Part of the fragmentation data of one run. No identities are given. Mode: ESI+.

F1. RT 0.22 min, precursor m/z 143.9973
Peak m/z     Intensity
=========================
84.960       100
84.082       56
72.081       33
113.029      26
112.113      15
102.970      7
126.037      7
112.021      5
86.994       3
114.033      3

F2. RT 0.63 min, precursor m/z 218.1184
Peak m/z     Intensity
=========================
122.058      100
137.059      47
156.034      37
128.054      31
146.064      22
174.045      22
172.005      21
138.025      18
119.050      15
156.012      13

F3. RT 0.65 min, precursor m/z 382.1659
Peak m/z     Intensity
=========================
184.028      100
202.039      77
220.051      27
283.083      13
156.033      9
174.044      7
203.043      7
84.959       6
221.055      6
255.107      6

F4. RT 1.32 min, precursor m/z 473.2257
Peak m/z     Intensity
=========================
223.073      100
195.076      45
224.071      13
196.079      11
294.148      9
232.143      5
323.137      5

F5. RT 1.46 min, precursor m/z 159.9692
Peak m/z     Intensity
=========================
144.081      100
143.073      41
117.069      22
115.055      20
127.053      9
155.060      7
145.085      6
116.061      4
103.053      4
128.051      3

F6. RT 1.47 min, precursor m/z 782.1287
Peak m/z     Intensity
=========================
144.081      100
622.030      21
161.107      19
145.084      13
623.034      3
162.111      2

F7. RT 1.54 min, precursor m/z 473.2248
Peak m/z     Intensity
=========================
223.071      100
195.076      65
224.076      16
116.070      13
294.147      10
196.079      8
322.140      6
166.047      3
161.069      3
197.126      3

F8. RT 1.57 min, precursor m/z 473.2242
Peak m/z     Intensity
=========================
223.072      100
195.077      60
224.076      18
116.071      15
294.145      10
322.136      9
323.143      4
232.146      4
213.086      4
196.080      4

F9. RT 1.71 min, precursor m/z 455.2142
Peak m/z     Intensity
=========================
223.073      100
195.076      73
224.074      18
116.072      13
294.144      10
232.147      8
196.078      6
322.139      5
122.062      5
179.081      4

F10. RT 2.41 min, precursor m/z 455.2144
Peak m/z     Intensity
=========================
223.072      100
195.077      77
224.074      11
196.080      10
294.143      10
116.071      8
322.142      4
295.146      4
195.149      3
167.084      3

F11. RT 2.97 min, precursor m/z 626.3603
Peak m/z     Intensity
=========================
623.030      100
626.360      53
624.034      33
541.006      12
339.165      12
158.093      7
559.020      6
173.092      6
540.008      5
175.119      5

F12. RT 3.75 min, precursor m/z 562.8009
Peak m/z     Intensity
=========================
215.139      100
216.143      15
70.066       11
214.119      10
183.148      9
172.071      9
186.125      7
169.136      7
86.097       6
217.083      5

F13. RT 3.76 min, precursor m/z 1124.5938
Peak m/z     Intensity
=========================
700.324      100
215.139      94
1124.597     83
683.301      66
425.279      62
910.463      43
701.325      42
666.278      22
684.306      19
682.323      17

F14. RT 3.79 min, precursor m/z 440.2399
Peak m/z     Intensity
=========================
120.082      100
166.086      25
86.096       22
209.091      21
357.188      19
243.144      18
129.101      13
226.116      13
121.083      11
215.138      10

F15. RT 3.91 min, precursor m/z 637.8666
Peak m/z     Intensity
=========================
227.175      100
199.180      65
86.098       31
326.242      25
207.065      17
171.149      16
136.074      15
228.179      13
235.110      13
404.226      12

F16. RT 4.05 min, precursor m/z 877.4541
Peak m/z     Intensity
=========================
279.135      100
629.331      63
351.204      38
323.208      26
630.338      19
280.142      16
352.204      12
254.149      10
120.080      10
302.152      8

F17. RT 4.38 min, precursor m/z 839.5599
Peak m/z     Intensity
=========================
512.345      100
399.260      65
625.430      38
215.140      37
286.176      36
494.334      34
513.345      23
310.215      20
328.223      19
381.248      19

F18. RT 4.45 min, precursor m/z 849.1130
Peak m/z     Intensity
=========================
579.060      100
271.061      76
597.071      76
345.029      65
363.041      50
580.065      37
309.008      36
327.018      34
598.073      20
272.060      13

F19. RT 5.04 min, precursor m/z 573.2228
Peak m/z     Intensity
=========================
448.140      100
166.086      38
449.143      20
283.060      14
571.259      10
450.147      9
284.066      7
413.233      5
443.208      4

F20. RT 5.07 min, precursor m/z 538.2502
Peak m/z     Intensity
=========================
538.251      100
520.243      15
502.231      13
521.246      5
503.231      5
466.249      3
457.329      2
507.271      2
535.349      2

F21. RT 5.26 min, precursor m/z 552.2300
Peak m/z     Intensity
=========================
493.194      100
395.227      74
413.237      66
511.205      62
529.218      39
431.252      29
494.199      25
414.241      25
512.208      24
357.277      21

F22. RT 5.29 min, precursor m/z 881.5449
Peak m/z     Intensity
=========================
355.264      100
373.274      73
357.279      59
356.267      31
374.277      18
358.283      16
337.253      5
339.270      5
375.285      4
391.288      3

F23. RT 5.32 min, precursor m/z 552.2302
Peak m/z     Intensity
=========================
413.238      100
511.204      84
529.215      81
493.193      77
395.225      76
431.249      40
414.240      29
512.208      25
494.195      21
530.219      21

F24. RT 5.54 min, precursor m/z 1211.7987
Peak m/z     Intensity
=========================
819.514      100
821.521      46
820.512      43
822.522      23
435.242      11
413.261      10
823.536      10
824.546      6
820.432      5

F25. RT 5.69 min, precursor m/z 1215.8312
Peak m/z     Intensity
=========================
823.538      100
824.543      49
821.524      39
822.527      19
825.545      15
826.547      3
819.511      2
1215.833     2
827.537      2

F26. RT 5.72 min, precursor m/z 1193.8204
Peak m/z     Intensity
=========================
413.267      100
414.270      27
803.543      15
804.547      8
605.396      4
415.273      4
605.898      3
431.278      3
805.548      2

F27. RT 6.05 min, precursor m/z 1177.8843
Peak m/z     Intensity
=========================
357.279      100
358.282      33
375.289      23
785.592      20
786.596      11
339.269      7
376.293      6
359.286      4
767.581      4
787.599      3

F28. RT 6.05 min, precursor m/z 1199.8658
Peak m/z     Intensity
=========================
415.282      100
416.286      26
807.574      19
433.293      12
808.577      10
417.289      4
434.296      3
809.580      3

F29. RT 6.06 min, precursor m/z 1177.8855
Peak m/z     Intensity
=========================
357.279      100
358.282      52
375.289      34
785.592      26
786.595      15
339.268      13
376.293      9
359.285      6
767.581      5
787.599      4

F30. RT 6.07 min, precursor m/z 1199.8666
Peak m/z     Intensity
=========================
415.282      100
416.286      26
807.574      19
433.293      13
808.577      10
413.266      6
417.289      4
434.296      3
809.581      3

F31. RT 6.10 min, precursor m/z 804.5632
Peak m/z     Intensity
=========================
413.267      100
415.282      30
414.270      27
357.279      7
416.286      6
433.293      3
355.265      2

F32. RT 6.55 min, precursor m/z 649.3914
Peak m/z     Intensity
=========================
649.391      100
589.307      4

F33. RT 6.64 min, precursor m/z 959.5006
Peak m/z     Intensity
=========================
959.498      100
331.095      3

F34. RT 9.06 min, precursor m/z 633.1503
Peak m/z     Intensity
=========================
633.150      100
357.064      5
359.065      4
80.949       4
123.040      4
299.061      4
356.073      4
223.064      3
209.080      3
225.046      3

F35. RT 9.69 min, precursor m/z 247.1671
Peak m/z     Intensity
=========================
124.087      100
148.086      21
107.062      14
149.090      9
189.117      6
193.084      4
165.112      4

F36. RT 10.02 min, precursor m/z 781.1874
Peak m/z     Intensity
=========================
781.189      100
356.066      7
355.069      6
357.067      5
299.060      4
431.091      3
223.062      3
181.087      3
371.101      2
285.015      2

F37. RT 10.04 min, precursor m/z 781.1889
Peak m/z     Intensity
=========================
781.186      100
357.068      7
299.060      7
355.073      5
356.077      5
349.160      5
360.026      4
223.062      3
311.152      3
123.044      3

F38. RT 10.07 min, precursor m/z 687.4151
Peak m/z     Intensity
=========================
687.412      100
685.434      35
137.057      8
255.121      6
307.151      6
123.040      5
197.077      5
193.084      4
184.884      4
373.165      4

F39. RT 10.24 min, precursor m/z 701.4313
Peak m/z     Intensity
=========================
701.432      100
123.043      12
137.057      10
267.120      7
698.478      6
699.343      6
197.077      6
211.092      5
221.078      4
423.249      4

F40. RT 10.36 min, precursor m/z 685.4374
Peak m/z     Intensity
=========================
685.434      100
683.453      14
123.042      13
197.079      12
237.110      10
283.117      9
255.123      8
683.534      8
311.144      8
223.070      7

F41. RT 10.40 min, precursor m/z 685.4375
Peak m/z     Intensity
=========================
685.433      100
123.042      13
197.077      10
683.357      9
683.548      8
683.415      8
165.051      7
80.949       7
209.076      7
164.081      7

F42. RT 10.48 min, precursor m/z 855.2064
Peak m/z     Intensity
=========================
855.208      100
355.070      37
356.070      24
357.068      20
431.085      11
299.064      11
223.063      11
360.030      9
372.104      9
371.102      8

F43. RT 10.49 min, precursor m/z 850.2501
Peak m/z     Intensity
=========================
355.069      100
356.070      49
429.088      45
371.101      43
359.029      27
223.066      27
341.019      27
299.061      26
357.067      16
285.008      15

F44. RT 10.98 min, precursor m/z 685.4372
Peak m/z     Intensity
=========================
685.437      100
123.041      11
181.081      7
683.338      7
683.446      6
367.180      6
683.640      6
283.116      5
281.142      5
267.119      5

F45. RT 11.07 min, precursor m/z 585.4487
Peak m/z     Intensity
=========================
585.448      100
582.369      26
123.041      19
90.976       16
583.373      11
583.330      10
583.289      9
193.084      8
226.950      8
158.965      8

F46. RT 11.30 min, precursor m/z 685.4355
Peak m/z     Intensity
=========================
685.435      100

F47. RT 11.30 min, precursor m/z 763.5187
Peak m/z     Intensity
=========================
101.071      100
226.953      17
102.073      11
216.922      8
158.963      7
294.937      3
163.000      3
103.014      3
233.113      3
663.452      2

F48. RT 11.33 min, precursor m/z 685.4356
Peak m/z     Intensity
=========================
685.435      100

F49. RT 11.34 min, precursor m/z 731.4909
Peak m/z     Intensity
=========================
687.441      100
686.438      27
688.447      20
689.449      3
687.366      3
226.952      3
728.464      3
685.436      2
216.921      2

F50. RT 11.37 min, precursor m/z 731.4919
Peak m/z     Intensity
=========================
687.443      100
686.440      24
688.444      19
729.396      6
216.919      5
226.951      5
158.964      4
233.023      4
218.920      4
69.045       4

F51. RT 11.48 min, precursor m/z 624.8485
Peak m/z     Intensity
=========================
622.029      100
623.037      17
226.950      11
158.964      9
540.008      8
90.976       6
477.988      4
475.996      4
216.923      4
132.989      3

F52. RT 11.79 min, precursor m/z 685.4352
Peak m/z     Intensity
=========================
685.436      100
158.964      7
216.924      6
226.950      5
683.446      3
123.042      3
683.603      3
329.167      2
132.986      2
683.381      2

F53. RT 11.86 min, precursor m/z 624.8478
Peak m/z     Intensity
=========================
622.029      100
623.032      19
226.951      18
540.010      14
158.964      11
216.921      8
477.995      5
90.978       4
621.416      3
218.919      3

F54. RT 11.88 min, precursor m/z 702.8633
Peak m/z     Intensity
=========================
226.952      100
158.964      45
294.939      19
90.977       15
362.926      11
123.042      9
216.919      8
307.148      7
355.133      7
179.066      6

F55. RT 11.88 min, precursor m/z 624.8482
Peak m/z     Intensity
=========================
622.029      100
226.952      18
623.030      15
216.924      11
540.001      10
90.977       9
158.963      7
477.993      5
558.024      4
209.081      4

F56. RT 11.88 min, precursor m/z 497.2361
Peak m/z     Intensity
=========================
158.964      100
226.950      67
90.976       51
494.316      14
123.040      14
293.131      13
294.939      12
181.084      11
175.033      10
495.265      9

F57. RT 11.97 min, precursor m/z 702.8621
Peak m/z     Intensity
=========================
226.951      100
158.963      49
216.922      19
90.976       11
294.939      11
205.047      9
156.988      9
671.373      9
175.036      8
700.348      7

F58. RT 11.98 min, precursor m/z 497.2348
Peak m/z     Intensity
=========================
158.965      100
90.976       57
226.954      32
181.084      15
123.041      13
237.110      12
494.315      9
195.098      9
209.081      8
162.996      8

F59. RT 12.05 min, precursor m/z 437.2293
Peak m/z     Intensity
=========================
435.221      100
175.034      27
90.977       26
162.996      26
321.128      25
221.114      23
217.046      22
223.107      22
158.963      21
107.966      20

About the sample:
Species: Acinonyx jubatus
Mass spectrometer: maXis
Study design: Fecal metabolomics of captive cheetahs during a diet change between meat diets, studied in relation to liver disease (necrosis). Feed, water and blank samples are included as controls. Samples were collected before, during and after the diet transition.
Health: unhealthy
Method: C18 positive ESI maXis
Time: Day 6
Material: feces
Title: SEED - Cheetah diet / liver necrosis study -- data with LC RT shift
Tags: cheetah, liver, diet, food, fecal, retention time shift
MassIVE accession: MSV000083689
